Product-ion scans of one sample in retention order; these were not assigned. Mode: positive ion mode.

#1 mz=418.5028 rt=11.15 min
98.975 / 0.05
129.861 / 0.02
140.850 / 0.01
171.805 / 0.02
232.234 / 0.02
319.392 / 0.02
357.440 / 0.04
376.456 / 1.00
377.460 / 0.68

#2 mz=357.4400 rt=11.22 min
356.182 / 0.02
356.433 / 0.12
357.148 / 0.07
357.287 / 0.01
357.307 / 0.01
357.328 / 0.01
357.348 / 0.01
357.368 / 0.01
357.439 / 1.00

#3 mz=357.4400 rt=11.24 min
137.161 / 0.22
197.247 / 0.18
209.041 / 0.67
225.231 / 0.17
265.197 / 0.44
283.174 / 0.16
296.293 / 0.20
297.211 / 0.27
339.243 / 1.00
340.405 / 0.13

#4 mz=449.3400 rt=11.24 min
107.967 / 1.00
170.015 / 0.41
211.094 / 0.57
237.210 / 0.37
309.310 / 0.37
349.654 / 0.40
373.049 / 0.43

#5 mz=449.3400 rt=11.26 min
359.208 / 0.11
361.288 / 0.12
369.219 / 0.10
389.272 / 0.18
391.254 / 0.26
403.338 / 0.11
431.289 / 1.00
432.416 / 0.30
438.303 / 0.18
449.346 / 0.35

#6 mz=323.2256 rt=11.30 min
168.209 / 0.10
182.234 / 0.11
209.128 / 0.08
222.805 / 0.09
235.111 / 0.12
263.197 / 0.25
265.193 / 0.13
277.171 / 0.09
291.193 / 0.12
305.168 / 1.00

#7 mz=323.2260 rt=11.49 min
168.110 / 0.25
193.201 / 0.14
221.155 / 0.12
223.125 / 0.14
224.274 / 0.13
235.233 / 0.15
245.074 / 0.14
263.109 / 0.20
278.968 / 0.13
305.049 / 1.00

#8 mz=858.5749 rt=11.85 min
296.059 / 0.38
747.953 / 0.43
773.292 / 1.00
797.430 / 0.48
801.117 / 0.55
802.425 / 0.58
814.687 / 0.94
839.439 / 0.36
840.516 / 0.79
841.379 / 0.61

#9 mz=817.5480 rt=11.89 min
219.160 / 0.10
538.279 / 0.02
575.190 / 0.05
576.194 / 1.00
631.683 / 0.19
632.293 / 0.88
688.337 / 0.18
799.600 / 0.03
800.629 / 0.18
817.541 / 0.04

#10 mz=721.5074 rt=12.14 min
594.696 / 0.27
636.002 / 0.48
637.220 / 0.90
661.170 / 0.32
662.343 / 0.31
663.299 / 0.74
664.047 / 0.27
677.016 / 0.59
703.408 / 1.00
704.460 / 0.44

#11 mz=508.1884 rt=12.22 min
91.105 / 0.01
136.105 / 0.02
165.090 / 0.03
237.079 / 1.00
371.164 / 0.04
423.802 / 0.02
470.661 / 0.02
489.415 / 0.06
490.421 / 0.03
490.945 / 0.03

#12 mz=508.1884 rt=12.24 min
237.049 / 0.41
420.125 / 0.11
448.261 / 0.13
450.262 / 0.09
458.123 / 0.11
459.041 / 1.00
489.407 / 0.62
490.331 / 0.38
491.325 / 0.26
498.938 / 0.08

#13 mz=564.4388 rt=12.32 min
104.107 / 1.00
125.000 / 0.03
133.086 / 0.03
184.074 / 0.21
514.390 / 0.03
564.435 / 0.60

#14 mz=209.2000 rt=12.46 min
138.981 / 0.15
148.912 / 0.75
150.089 / 0.09
153.160 / 0.19
163.188 / 0.07
166.958 / 0.64
173.092 / 0.05
177.115 / 0.06
182.090 / 0.35
190.952 / 1.00

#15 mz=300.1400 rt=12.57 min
109.075 / 0.06
156.020 / 0.06
186.174 / 0.09
212.156 / 0.16
214.882 / 0.07
240.238 / 0.19
241.077 / 0.13
254.227 / 0.32
282.218 / 0.59
283.261 / 1.00

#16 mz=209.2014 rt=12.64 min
100.034 / 0.10
109.022 / 0.04
132.943 / 0.07
139.006 / 0.15
148.997 / 0.55
151.097 / 0.07
163.113 / 0.05
167.023 / 0.24
191.032 / 1.00
192.231 / 0.06

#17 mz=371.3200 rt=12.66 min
111.015 / 0.10
128.929 / 0.40
133.065 / 0.04
146.981 / 0.34
241.159 / 0.29
259.144 / 1.00
268.036 / 0.04
283.191 / 0.04
353.260 / 0.07
355.133 / 0.12

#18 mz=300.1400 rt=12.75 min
213.141 / 0.11
223.085 / 0.12
225.952 / 0.13
240.726 / 0.50
242.040 / 0.15
254.171 / 0.11
256.194 / 0.19
257.856 / 0.37
282.281 / 0.93
283.170 / 1.00

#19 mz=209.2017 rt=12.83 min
109.024 / 0.09
123.110 / 0.09
134.982 / 0.11
136.023 / 0.10
139.152 / 0.23
149.040 / 0.64
167.023 / 0.44
177.116 / 0.09
182.161 / 0.18
191.037 / 1.00

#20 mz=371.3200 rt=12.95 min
111.011 / 0.09
128.925 / 0.36
133.002 / 0.04
146.959 / 0.34
241.000 / 0.27
259.060 / 1.00
283.142 / 0.04
311.131 / 0.05
353.157 / 0.10
354.865 / 0.20

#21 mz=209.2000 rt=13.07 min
100.107 / 0.09
113.026 / 0.06
139.097 / 0.16
149.079 / 0.83
151.022 / 0.15
152.024 / 0.06
153.201 / 0.04
166.163 / 0.10
166.970 / 0.23
190.986 / 1.00

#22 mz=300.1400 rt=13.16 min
184.044 / 0.07
201.011 / 0.07
240.134 / 0.27
254.201 / 0.16
256.038 / 0.06
257.898 / 0.19
266.231 / 0.17
272.259 / 0.08
282.260 / 1.00
283.190 / 0.66

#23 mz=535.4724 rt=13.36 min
209.157 / 1.00
253.227 / 0.72
461.456 / 0.21
475.127 / 0.22
477.310 / 0.23
479.174 / 0.64
517.362 / 0.62
519.119 / 0.23
526.987 / 0.72
535.468 / 0.99

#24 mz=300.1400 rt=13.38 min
94.120 / 0.06
156.140 / 0.09
242.212 / 0.11
256.220 / 0.08
268.099 / 0.09
268.928 / 0.09
272.249 / 0.17
282.125 / 1.00
283.134 / 0.97
283.858 / 0.10

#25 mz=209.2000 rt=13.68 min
99.088 / 0.03
136.106 / 0.03
139.113 / 0.10
148.944 / 0.45
151.121 / 0.10
163.117 / 0.04
167.072 / 0.21
168.112 / 0.03
191.088 / 1.00
192.083 / 0.08

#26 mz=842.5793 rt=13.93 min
504.907 / 0.26
757.352 / 0.35
758.008 / 0.26
762.462 / 0.25
782.179 / 0.88
783.756 / 0.55
784.463 / 0.36
823.835 / 0.45
824.677 / 1.00
825.940 / 0.36

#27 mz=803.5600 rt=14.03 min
203.136 / 0.07
204.033 / 0.06
219.099 / 1.00
220.081 / 0.71
221.047 / 0.16
560.997 / 0.03
729.505 / 0.04
730.400 / 0.08
785.585 / 0.16
786.391 / 0.23

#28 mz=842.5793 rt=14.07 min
522.374 / 0.53
712.478 / 0.20
735.685 / 1.00
755.508 / 0.23
757.190 / 0.40
782.658 / 0.19
798.553 / 0.28
799.848 / 0.23
824.613 / 0.31
825.450 / 0.26

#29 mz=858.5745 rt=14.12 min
721.087 / 0.39
767.969 / 0.26
773.658 / 1.00
777.149 / 0.31
798.648 / 0.69
799.787 / 0.47
814.073 / 0.33
818.348 / 0.51
839.982 / 0.31
841.021 / 0.86

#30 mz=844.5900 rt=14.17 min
264.136 / 0.61
408.209 / 0.92
520.607 / 0.48
759.043 / 1.00
759.838 / 0.63
784.280 / 0.55
785.242 / 0.72
788.353 / 0.80
826.565 / 0.87
827.526 / 0.81

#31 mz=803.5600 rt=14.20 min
184.075 / 0.08
219.057 / 1.00
220.080 / 0.69
221.124 / 0.15
718.053 / 0.12
718.987 / 0.11
730.502 / 0.08
743.683 / 0.07
785.518 / 0.19
786.537 / 0.44

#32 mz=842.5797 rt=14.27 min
508.205 / 0.21
722.353 / 0.19
757.440 / 1.00
760.470 / 0.19
783.511 / 0.20
798.165 / 0.20
798.987 / 0.20
806.906 / 0.28
823.819 / 0.28
824.478 / 0.54

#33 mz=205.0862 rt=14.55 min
114.047 / 0.09
114.055 / 0.09
121.062 / 0.10
135.118 / 0.15
160.948 / 0.10
163.113 / 0.16
178.961 / 0.12
186.887 / 0.12
205.088 / 1.00

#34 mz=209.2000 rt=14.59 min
100.084 / 0.05
139.018 / 0.09
148.978 / 0.52
151.137 / 0.07
152.835 / 0.09
167.044 / 0.20
181.224 / 0.05
182.096 / 0.21
191.061 / 1.00
192.056 / 0.06

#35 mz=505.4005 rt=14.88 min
283.129 / 0.05
420.977 / 0.06
431.202 / 0.15
446.728 / 0.06
447.338 / 0.06
487.361 / 0.26
488.379 / 0.09
496.739 / 1.00
497.345 / 0.21
499.180 / 0.05

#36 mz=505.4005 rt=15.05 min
371.190 / 0.13
417.243 / 0.15
431.235 / 0.16
445.328 / 0.09
447.264 / 0.09
459.176 / 0.08
477.144 / 0.10
487.300 / 0.71
488.390 / 0.23
497.059 / 1.00

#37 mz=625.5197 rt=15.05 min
91.054 / 0.23
95.085 / 0.39
105.070 / 0.20
109.101 / 0.23
119.086 / 0.26
121.101 / 0.28
135.117 / 0.23
203.180 / 0.22
339.289 / 1.00
625.516 / 0.54

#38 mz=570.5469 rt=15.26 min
123.093 / 0.09
134.963 / 0.12
225.127 / 0.50
254.321 / 0.24
272.273 / 1.00
328.333 / 0.14
371.212 / 0.31
496.413 / 0.19
552.362 / 0.10
553.452 / 0.37

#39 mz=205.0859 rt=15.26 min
163.112 / 0.12
205.088 / 1.00

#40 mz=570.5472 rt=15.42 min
123.022 / 0.07
134.964 / 0.08
148.957 / 0.07
225.107 / 0.52
254.219 / 0.21
272.209 / 1.00
328.240 / 0.13
371.151 / 0.08
496.531 / 0.12
553.380 / 0.11

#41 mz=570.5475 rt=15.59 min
123.057 / 0.07
134.971 / 0.10
149.085 / 0.06
225.176 / 0.45
254.164 / 0.25
272.298 / 1.00
328.304 / 0.15
496.466 / 0.15
514.292 / 0.11
570.542 / 0.71

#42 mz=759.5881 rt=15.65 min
183.988 / 1.00
185.024 / 0.35
281.013 / 0.44
282.012 / 0.32
384.845 / 0.28
618.590 / 0.27
699.556 / 0.45
701.340 / 0.62
741.573 / 0.42
742.642 / 0.32

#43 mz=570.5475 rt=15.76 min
121.052 / 0.05
123.037 / 0.05
134.996 / 0.11
225.175 / 0.49
254.281 / 0.24
271.327 / 0.06
272.263 / 1.00
328.346 / 0.19
496.573 / 0.11
514.478 / 0.05

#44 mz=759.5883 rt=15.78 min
183.953 / 1.00
184.990 / 0.15
282.015 / 0.23
283.095 / 0.14
573.384 / 0.14
672.369 / 0.17
699.523 / 0.24
700.380 / 0.19
741.570 / 0.58
742.493 / 0.26

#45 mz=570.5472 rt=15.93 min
123.045 / 0.08
135.008 / 0.14
149.081 / 0.07
207.162 / 0.06
225.150 / 0.51
254.272 / 0.20
271.334 / 0.10
272.290 / 1.00
328.339 / 0.20
496.486 / 0.15

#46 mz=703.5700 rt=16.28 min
183.964 / 1.00
184.945 / 0.30
185.979 / 0.08
684.496 / 0.05
685.477 / 0.11

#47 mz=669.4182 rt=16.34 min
371.349 / 0.10
538.472 / 0.09
539.557 / 0.07
544.445 / 0.12
545.430 / 0.16
593.429 / 0.08
609.410 / 0.11
611.316 / 1.00
651.227 / 0.27
652.351 / 0.20

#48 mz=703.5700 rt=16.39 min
184.024 / 1.00
185.033 / 0.31
186.032 / 0.10
684.549 / 0.05
685.566 / 0.13

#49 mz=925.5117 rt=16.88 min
280.973 / 0.31
298.984 / 0.14
341.305 / 0.45
343.195 / 1.00
399.221 / 0.17
459.219 / 0.17
477.229 / 0.10
479.187 / 0.17
781.469 / 0.11
925.512 / 0.42

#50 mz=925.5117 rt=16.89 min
341.185 / 0.28
343.046 / 1.00
399.103 / 0.25
479.061 / 0.51
567.087 / 0.36
585.084 / 0.41
621.133 / 0.30
641.143 / 0.21
683.339 / 0.27
907.345 / 0.21

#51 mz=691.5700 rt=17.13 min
125.000 / 0.04
184.074 / 1.00
185.077 / 0.26
186.078 / 0.12

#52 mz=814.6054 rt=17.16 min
146.982 / 0.37
184.074 / 0.31
342.309 / 0.03
504.241 / 0.04
513.240 / 0.05
609.488 / 0.19
629.546 / 0.03
631.469 / 1.00
755.461 / 0.12
814.593 / 0.07

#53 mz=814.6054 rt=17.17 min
504.133 / 0.02
627.476 / 0.04
628.523 / 0.06
629.580 / 0.38
631.509 / 0.14
754.792 / 0.07
755.431 / 1.00
756.509 / 0.51
771.299 / 0.02
796.563 / 0.03

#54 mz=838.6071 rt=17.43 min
502.335 / 0.08
524.250 / 0.03
653.592 / 1.00
761.606 / 0.03
778.487 / 0.21
779.483 / 0.08
780.520 / 0.41
794.889 / 0.05
803.550 / 0.06
818.096 / 0.04

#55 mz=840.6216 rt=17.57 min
500.366 / 0.04
502.404 / 0.09
655.654 / 0.17
657.432 / 0.07
763.598 / 0.04
780.523 / 0.09
781.500 / 0.38
782.549 / 1.00
796.892 / 0.04
822.635 / 0.07

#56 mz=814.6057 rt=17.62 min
104.107 / 0.05
125.000 / 0.07
184.074 / 1.00
502.329 / 0.42
503.334 / 0.22
504.341 / 0.13
505.342 / 0.05
524.314 / 0.16
525.316 / 0.06
629.541 / 0.09

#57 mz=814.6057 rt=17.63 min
184.103 / 0.05
502.339 / 0.14
503.360 / 0.06
504.322 / 0.07
628.596 / 0.10
629.525 / 0.59
672.633 / 0.07
673.667 / 0.23
674.463 / 0.10
756.512 / 1.00

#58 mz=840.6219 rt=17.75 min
500.356 / 0.17
502.275 / 0.19
655.572 / 0.45
657.472 / 0.20
780.548 / 0.26
781.394 / 1.00
782.475 / 0.69
808.502 / 0.32
822.528 / 0.67
823.441 / 0.24

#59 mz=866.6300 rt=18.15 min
522.555 / 0.02
523.594 / 0.01
769.579 / 0.02
806.836 / 0.04
807.611 / 0.10
808.513 / 0.93
828.452 / 1.00
829.447 / 0.23
848.565 / 0.14
849.637 / 0.02

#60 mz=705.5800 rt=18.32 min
104.107 / 0.01
125.000 / 0.03
184.074 / 1.00
185.077 / 0.26
186.078 / 0.10

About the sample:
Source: Homo sapiens
Instrument: LTQ Velos ETD
This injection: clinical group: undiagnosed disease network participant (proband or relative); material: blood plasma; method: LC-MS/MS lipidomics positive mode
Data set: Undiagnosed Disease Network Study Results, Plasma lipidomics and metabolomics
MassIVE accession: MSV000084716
